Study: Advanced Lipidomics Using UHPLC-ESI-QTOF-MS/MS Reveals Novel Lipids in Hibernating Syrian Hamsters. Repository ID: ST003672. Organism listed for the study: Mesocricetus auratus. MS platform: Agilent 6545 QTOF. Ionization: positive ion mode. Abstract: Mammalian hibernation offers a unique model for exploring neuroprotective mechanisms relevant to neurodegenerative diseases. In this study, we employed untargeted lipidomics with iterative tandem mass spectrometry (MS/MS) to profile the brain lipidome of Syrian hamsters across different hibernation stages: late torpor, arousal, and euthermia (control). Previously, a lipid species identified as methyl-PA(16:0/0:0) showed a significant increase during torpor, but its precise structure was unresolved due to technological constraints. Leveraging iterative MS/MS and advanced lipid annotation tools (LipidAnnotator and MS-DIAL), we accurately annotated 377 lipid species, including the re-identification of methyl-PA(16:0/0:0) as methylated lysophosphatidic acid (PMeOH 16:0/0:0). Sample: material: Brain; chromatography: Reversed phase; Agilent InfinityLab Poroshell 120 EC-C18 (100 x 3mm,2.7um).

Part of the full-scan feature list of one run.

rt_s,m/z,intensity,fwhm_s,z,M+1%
211,842.518,7.6e2,7,1,66
211,702.434,4.9e2,8,-,-
211,702.466,5.3e2,6,-,-
211,397.343,6.3e2,6,-,-
212,675.435,2.1e3,4,1,34
212,726.603,8.2e2,5,-,-
212,700.419,1.1e3,3,1,52
212,325.285,1.0e3,4,-,-
212,822.549,8.8e2,12,1,53
212,762.526,4.5e2,2,-,-
212,327.301,8.2e2,5,-,-
212,617.382,7.7e2,3,-,-
212,429.252,7.2e2,4,-,-
213,832.569,1.2e3,11,-,-
213,411.311,1.0e3,3,-,-
213,749.477,8.5e2,4,1,51
213,435.266,7.5e2,26,-,-
213,686.572,6.3e2,3,-,-
213,350.326,6.2e2,27,-,-
213,774.526,5.3e2,18,-,-
213,558.423,5.1e2,19,-,-
213,690.531,4.6e2,3,-,-
213,691.529,1.5e3,4,1,45
213,239.237,8.3e2,3,-,-
213,385.351,8.3e2,7,-,-
213,886.539,4.7e2,11,-,-
213,228.178,4.6e2,3,-,-
213,369.240,1.0e3,6,-,-
213,608.291,8.4e2,3,-,-
213,540.378,7.3e2,3,-,-
213,820.532,5.8e2,41,1,62
213,714.236,5.1e2,3,-,-
213,864.554,4.5e2,6,-,-
214,683.543,7.2e2,5,-,-
214,453.398,5.6e2,109,-,-
214,464.315,5.2e2,5,-,-
214,446.346,5.1e2,4,-,-
214,341.303,5.0e2,7,-,-
215,791.559,6.8e2,6,-,-
215,364.342,5.2e2,40,-,-
215,664.455,8.7e2,12,-,-
215,584.473,9.3e2,45,-,-
215,371.326,5.6e2,21,-,-
216,644.392,5.2e2,8,-,-
216,636.423,1.6e3,3,1,29
216,483.406,1.2e3,4,-,-
216,819.593,5.7e2,5,1,60
217,240.267,6.1e2,3,-,-
217,373.354,5.9e2,3,-,-
217,283.274,8.0e2,3,-,-
218,650.438,1.3e3,10,1,42
218,688.455,8.1e2,3,-,-
218,452.394,1.6e3,65,-,-
218,689.453,8.8e2,3,1,57
218,666.467,5.2e2,3,-,-
219,552.304,6.6e2,4,-,-
219,530.321,1.3e3,4,1,32
219,792.537,6.5e2,2,1,47
220,804.537,7.3e2,16,-,-
220,236.128,4.9e2,23,-,-
220,840.557,5.8e2,23,-,-
220,571.431,4.7e2,7,-,-
220,433.365,1.5e3,4,1,36
220,788.543,1.4e3,4,1,46
220,375.311,8.0e2,2,-,-
220,471.287,6.5e2,3,-,-
221,594.376,1.7e3,4,1,31
221,776.543,7.5e2,4,-,-
221,870.545,7.3e2,22,-,-
221,433.331,1.2e3,5,-,-
221,387.325,7.1e2,4,-,-
221,415.320,6.0e2,5,-,-
221,256.226,4.9e2,2,-,-
221,607.431,5.1e2,4,-,-
221,848.525,4.8e2,11,-,-
222,388.393,1.3e3,51,-,-
222,614.483,8.8e2,104,-,-
222,379.282,8.4e2,4,-,-
222,572.454,6.7e2,14,-,-
223,608.391,1.6e3,8,1,39
223,550.350,7.4e2,5,-,-
223,339.299,5.9e2,7,-,-
223,622.406,4.6e2,6,-,-
223,431.391,7.8e2,17,-,-
223,109.101,7.1e2,5,-,-
223,534.354,6.6e2,6,-,-
223,410.320,4.8e2,8,-,-
224,424.282,1.0e3,3,-,-
224,250.178,8.5e2,3,-,-
224,590.388,6.1e2,8,-,-
224,532.340,5.8e2,5,-,-
224,193.159,1.8e3,3,-,-
224,226.180,1.6e3,4,-,-
224,175.148,1.3e3,3,-,-
224,211.169,1.3e3,3,-,-
224,270.243,1.1e3,5,-,-
224,227.212,1.0e3,3,-,-
224,244.191,5.7e2,4,-,-
224,221.174,5.0e2,3,-,-
224,646.408,7.8e2,3,-,-
